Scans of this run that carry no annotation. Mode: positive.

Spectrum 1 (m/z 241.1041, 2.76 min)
m/z        Intensität
=====================
241.105    999
239.096    83
232.039    88
225.143    88
217.992    81
211.063    98
196.084    93
193.041    101
192.053    78
180.984    247
165.109    94
162.973    519
158.996    80
154.944    80
148.092    109
137.135    96
134.074    85
112.034    86

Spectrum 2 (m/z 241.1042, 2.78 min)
m/z        Intensität
=====================
241.104    999
239.121    74
231.058    71
221.123    82
216.077    82
211.080    79
198.070    98
193.124    115
192.179    90
188.101    74
180.985    68
165.012    67
164.968    70
162.971    364
159.119    84
151.074    79
130.080    84
127.034    71

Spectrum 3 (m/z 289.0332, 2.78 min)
m/z        Intensität
=====================
289.033    999
287.072    260
277.011    133
276.006    162
274.999    285
274.006    184
273.223    53
273.002    168
260.967    85
248.984    87
245.984    68
211.056    68
209.124    106
195.095    65
182.083    72
165.047    47
158.117    76
146.113    45

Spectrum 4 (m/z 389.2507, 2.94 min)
m/z        Intensität
=====================
389.251    696
387.179    316
370.269    92
359.141    105
310.927    122
309.143    149
274.185    98
253.138    90
225.077    105
205.131    999
200.013    94
197.130    98
190.080    92
189.116    90
178.124    154
149.025    108
135.050    96
120.014    96

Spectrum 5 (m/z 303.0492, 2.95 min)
m/z        Intensität
=====================
303.049    999
301.220    44
287.172    39
277.013    78
276.008    233
275.001    174
274.011    193
273.003    238
261.989    91
259.995    66
247.971    57
231.179    29
223.129    27
218.180    39
210.015    34
181.085    31
147.123    37
147.070    33

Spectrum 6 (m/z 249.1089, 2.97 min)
m/z        Intensität
=====================
249.110    999
247.133    19
211.066    27
207.040    19
206.051    20
203.113    23
198.791    20
193.080    20
189.127    19
185.138    20
184.122    20
183.137    19
174.113    19
173.056    21
163.113    20
147.109    22
140.149    22
133.087    36

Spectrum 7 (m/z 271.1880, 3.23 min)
m/z        Intensität
=====================
271.188    999
269.155    90
269.131    72
254.955    68
241.081    64
233.162    71
228.109    79
207.099    87
201.079    167
195.092    63
189.162    64
187.028    65
185.084    64
182.101    64
182.064    64
149.024    65
111.118    73
105.071    65

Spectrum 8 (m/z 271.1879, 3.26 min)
m/z        Intensität
=====================
271.188    999
269.153    93
269.131    59
265.095    59
251.065    47
248.124    112
224.093    51
221.094    45
219.095    51
209.150    49
201.080    45
194.121    55
193.081    50
183.079    69
179.058    58
159.084    49
157.099    47
127.110    49

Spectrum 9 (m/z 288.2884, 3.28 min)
m/z        Intensität
=====================
288.290    999
286.309    234
286.148    104
273.179    83
262.088    83
260.132    84
258.082    119
247.088    73
234.169    77
215.055    77
183.032    73
182.994    87
171.121    87
158.120    84
154.071    77
140.107    78
103.090    80
102.099    77

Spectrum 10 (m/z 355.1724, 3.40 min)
m/z        Intensität
=====================
355.173    999
353.131    92
310.133    65
297.044    79
288.172    79
277.217    71
277.178    65
251.125    149
243.103    82
237.110    107
209.075    64
205.913    89
195.062    67
187.054    67
137.058    68
114.080    72
105.084    82
92.123     70

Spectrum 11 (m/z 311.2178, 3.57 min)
m/z        Intensität
=====================
311.219    999
309.199    83
309.163    91
309.138    98
293.210    122
293.144    107
292.206    87
291.123    80
283.198    77
275.303    75
275.202    128
223.151    79
209.162    72
194.135    76
183.062    84
171.098    72
121.103    76
109.098    133

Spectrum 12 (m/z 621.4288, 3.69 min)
m/z        Intensität
=====================
602.427    36
565.403    68
470.290    43
461.774    40
459.783    35
369.189    45
334.204    216
333.276    42
333.202    999
331.683    37
331.194    74
331.078    35
316.193    89
315.192    362
311.223    48
261.193    32
164.083    35
157.099    35

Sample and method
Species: Cyanobacteria
Instrument: maXis
Preparation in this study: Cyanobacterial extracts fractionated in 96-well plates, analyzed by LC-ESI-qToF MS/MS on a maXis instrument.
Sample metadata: method: LC-ESI-qToF MS/MS, maXis
Data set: Cyanobacteria
MassIVE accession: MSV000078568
